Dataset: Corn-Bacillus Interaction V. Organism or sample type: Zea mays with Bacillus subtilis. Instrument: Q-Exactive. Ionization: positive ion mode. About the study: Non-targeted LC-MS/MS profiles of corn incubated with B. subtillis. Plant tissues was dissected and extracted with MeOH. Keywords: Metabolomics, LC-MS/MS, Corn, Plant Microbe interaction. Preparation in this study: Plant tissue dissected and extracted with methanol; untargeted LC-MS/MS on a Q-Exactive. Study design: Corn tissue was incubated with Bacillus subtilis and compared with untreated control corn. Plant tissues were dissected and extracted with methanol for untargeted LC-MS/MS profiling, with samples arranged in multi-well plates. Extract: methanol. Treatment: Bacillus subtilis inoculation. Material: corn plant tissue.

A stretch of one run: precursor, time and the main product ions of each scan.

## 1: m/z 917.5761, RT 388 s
idx|peak_mz|abundance
1|465.2282|31
2|466.2390|11
3|479.2552|11
4|480.2587|11
5|503.2443|98
6|504.2465|29
7|520.2537|10
8|521.2570|37
9|537.2617|11
10|547.2444|15
11|548.2435|10
12|551.2705|6
13|552.2731|32
14|553.2864|12
15|561.2515|31
16|565.2458|70
17|566.2491|30
18|571.2598|11
19|579.2610|81
20|580.2646|40
21|581.2757|29
22|589.2570|14
23|590.2577|12
24|606.2468|18
25|607.2543|43
26|608.2682|15
27|609.2775|13
28|621.2719|60
29|622.2748|25
30|623.2567|20
31|639.2811|100
32|640.2872|54
33|641.2986|36
34|885.5471|29
35|886.5694|18
36|917.5753|37

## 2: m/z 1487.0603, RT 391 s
idx|peak_mz|abundance
1|262.2571|3
2|539.2415|100
3|540.2444|43
4|541.2463|5
5|615.2573|6
6|616.2734|2
7|893.5545|16
8|894.5572|12
9|895.5672|4

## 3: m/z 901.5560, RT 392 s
idx|peak_mz|abundance
1|83.0862|5
2|224.0969|5
3|253.1376|12
4|297.1268|6
5|475.2159|9
6|499.2180|5
7|503.2528|10
8|515.2450|5
9|517.2235|24
10|518.2370|11
11|519.2440|6
12|531.2417|27
13|535.2440|17
14|536.2477|6
15|537.2542|11
16|545.2186|40
17|546.2308|17
18|547.2457|23
19|548.2413|5
20|549.2543|6
21|559.2457|11
22|563.2728|35
23|564.2736|12
24|565.2405|20
25|566.2644|11
26|573.2222|6
27|591.2602|30
28|592.2653|12
29|593.2491|5
30|605.2382|45
31|606.2444|18
32|607.2544|21
33|608.2693|5
34|623.2709|100
35|624.2747|38
36|625.2828|23

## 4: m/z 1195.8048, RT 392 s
idx|peak_mz|abundance
1|108.9353|7
2|234.2891|6
3|327.1443|6
4|393.0505|7
5|465.2361|9
6|491.2463|6
7|533.2642|33
8|534.2662|8
9|536.2474|8
10|549.2501|100
11|550.2534|56
12|551.2658|12
13|565.2924|7
14|581.1429|7
15|587.5521|8
16|593.2856|29
17|594.2913|10
18|608.2639|16
19|609.2826|33
20|917.5184|22
21|1081.3285|7
22|1195.8013|42

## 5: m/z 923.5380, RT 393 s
idx|peak_mz|abundance
1|285.0121|6
2|372.1335|8
3|397.1214|6
4|508.8486|5
5|515.1039|8
6|537.2272|51
7|538.2390|9
8|539.2442|6
9|551.2125|8
10|553.2186|5
11|556.1978|15
12|569.2222|18
13|595.2040|12
14|601.2466|6
15|613.2139|9
16|629.2303|9
17|645.2339|100
18|646.2534|29
19|853.5908|7

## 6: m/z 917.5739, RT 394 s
idx|peak_mz|abundance
1|465.2286|28
2|466.2431|13
3|477.2745|11
4|480.2600|11
5|491.2133|10
6|503.2440|94
7|504.2461|39
8|520.2527|15
9|521.2558|33
10|522.2644|10
11|547.2358|31
12|552.2727|32
13|553.2747|18
14|561.2501|23
15|562.2520|16
16|565.2443|63
17|566.2464|25
18|579.2603|68
19|580.2634|36
20|589.2457|25
21|590.2571|13
22|606.2484|20
23|607.2546|61
24|608.2583|24
25|621.2712|97
26|622.2746|41
27|623.2679|14
28|639.2799|100
29|640.2843|51
30|641.2943|13
31|885.5496|59
32|886.5576|45
33|887.5764|11
34|899.5809|14
35|900.5898|11
36|917.5719|38

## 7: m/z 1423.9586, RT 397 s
idx|peak_mz|abundance
1|299.0620|2
2|313.1800|11
3|314.1885|3
4|510.2004|2
5|539.2415|100
6|540.2445|49
7|541.2468|8
8|553.3899|12
9|554.3930|6
10|615.2566|5
11|616.2614|3
12|893.5551|14
13|894.5584|12
14|895.5612|4

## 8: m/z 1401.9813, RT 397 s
idx|peak_mz|abundance
1|459.2281|8
2|460.2289|3
3|461.2395|3
4|533.1779|4
5|533.2546|88
6|534.2586|33
7|535.2715|3
8|592.2679|33
9|593.2748|100
10|594.2799|35
11|871.5736|75
12|872.5752|52
13|873.5972|3

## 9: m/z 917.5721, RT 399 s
idx|peak_mz|abundance
1|465.2282|31
2|477.2710|11
3|479.2539|14
4|480.2593|14
5|491.2125|10
6|501.2358|6
7|503.2437|100
8|504.2476|42
9|521.2574|33
10|522.2596|18
11|537.2561|6
12|547.2325|29
13|548.2480|15
14|551.2767|10
15|552.2715|39
16|553.2858|15
17|561.2502|24
18|565.2448|75
19|566.2466|21
20|579.2598|73
21|580.2637|47
22|589.2568|13
23|606.2595|17
24|607.2547|62
25|608.2557|21
26|621.2708|49
27|622.2756|19
28|623.2761|12
29|639.2789|82
30|640.2850|38
31|641.2964|13
32|799.5645|12
33|885.5548|55
34|886.5540|40
35|887.5724|10
36|917.5715|22

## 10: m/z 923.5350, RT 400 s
idx|peak_mz|abundance
1|103.0409|6
2|157.1223|6
3|210.1532|6
4|240.2913|7
5|304.8387|6
6|411.8335|7
7|537.2312|10
8|551.2194|7
9|556.2028|12
10|569.2150|43
11|570.2243|11
12|595.2010|10
13|613.2169|30
14|614.2178|13
15|629.2362|10
16|645.2321|100
17|646.2338|44
18|872.7081|6
19|923.5453|31

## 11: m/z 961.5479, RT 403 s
idx|peak_mz|abundance
1|539.1265|3
2|539.1661|3
3|539.2416|100
4|540.2448|41
5|541.2588|4
6|561.2241|13
7|562.2275|9
8|615.2712|4
9|619.2432|5
10|683.3752|5
11|893.5557|12
12|894.5610|8
13|915.5583|3

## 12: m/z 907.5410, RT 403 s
idx|peak_mz|abundance
1|524.2241|3
2|525.2272|11
3|526.2298|6
4|553.2206|100
5|554.2245|34
6|555.2355|5
7|597.2158|3
8|629.2374|14
9|630.2392|7
10|801.5526|2
11|907.5401|6

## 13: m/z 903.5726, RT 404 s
idx|peak_mz|abundance
1|97.1018|7
2|197.0831|9
3|253.1359|10
4|465.2360|19
5|466.2430|8
6|493.2682|25
7|503.2448|66
8|504.2538|25
9|521.2540|39
10|522.2695|6
11|524.2496|6
12|537.2497|75
13|538.2554|100
14|539.2614|35
15|547.2308|32
16|548.2489|21
17|564.2428|7
18|565.2419|70
19|566.2480|29
20|581.2853|17
21|582.2822|6
22|592.2393|19
23|593.2452|17
24|594.2516|7
25|597.2807|6
26|606.2531|8
27|607.2569|35
28|608.2693|8
29|609.2803|18
30|623.2570|8
31|624.2737|18
32|625.2637|100
33|626.2686|54
34|885.5706|22
35|886.5726|24
36|903.5616|50

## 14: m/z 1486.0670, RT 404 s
idx|peak_mz|abundance
1|510.2021|2
2|539.2414|100
3|540.2445|30
4|541.2482|2
5|615.2568|5
6|893.5543|14
7|894.5577|9

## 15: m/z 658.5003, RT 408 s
idx|peak_mz|abundance
1|91.0216|1
2|227.0910|7
3|285.9200|1
4|322.1295|1
5|357.2113|2
6|416.2467|2
7|434.2498|8
8|435.2595|1
9|446.7659|1
10|546.3765|21
11|547.3786|7
12|658.5018|100

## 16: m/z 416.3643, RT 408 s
idx|peak_mz|abundance
1|122.0726|2
2|123.0808|2
3|138.0674|2
4|150.0676|23
5|151.0755|100
6|152.0801|14
7|164.0832|4
8|177.0911|3
9|191.1067|27
10|192.1100|4
11|205.1223|2
12|416.3650|68

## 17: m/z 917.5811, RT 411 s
idx|peak_mz|abundance
1|465.2365|21
2|466.2368|5
3|479.2441|9
4|480.2583|13
5|491.2124|6
6|503.2449|68
7|504.2486|36
8|520.2552|6
9|521.2542|37
10|522.2672|15
11|546.2393|4
12|547.2446|21
13|548.2510|5
14|551.2710|8
15|552.2737|32
16|553.2859|14
17|565.2448|65
18|566.2595|21
19|579.2589|81
20|580.2630|37
21|581.2778|5
22|589.2501|5
23|606.2596|22
24|607.2545|58
25|608.2681|23
26|621.2819|7
27|622.2884|5
28|623.2623|4
29|638.2702|5
30|639.2789|100
31|640.2811|39
32|641.2836|15
33|885.5532|66
34|886.5505|36
35|887.5726|8
36|917.5696|51

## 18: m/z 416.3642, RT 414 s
idx|peak_mz|abundance
1|119.0867|7
2|120.0898|2
3|150.0678|23
4|151.0755|100
5|152.0815|13
6|164.0850|3
7|177.0929|3
8|191.1067|28
9|192.1113|3
10|416.3651|90

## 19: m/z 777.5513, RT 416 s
idx|peak_mz|abundance
1|79.0548|3
2|80.0549|3
3|86.0973|5
4|89.0606|2
5|91.9239|3
6|95.0864|5
7|97.0228|2
8|117.0919|2
9|137.0616|3
10|146.0950|2
11|146.9840|3
12|147.0575|2
13|170.8960|2
14|177.0448|3
15|184.0735|42
16|187.0393|3
17|277.1834|3
18|331.2697|3
19|354.3422|2
20|571.4409|2
21|589.4529|8
22|594.9653|2
23|777.5483|100

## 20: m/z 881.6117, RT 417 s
idx|peak_mz|abundance
1|104.9933|12
2|139.8877|4
3|160.9839|5
4|171.1421|4
5|279.0470|7
6|301.2161|6
7|325.2147|8
8|366.1598|5
9|409.1995|52
10|410.2067|7
11|413.0852|4
12|453.3401|5
13|510.8333|4
14|533.2794|18
15|557.2803|24
16|749.5283|10
17|750.5338|7
18|813.5095|100
19|814.5094|65
20|815.5269|10
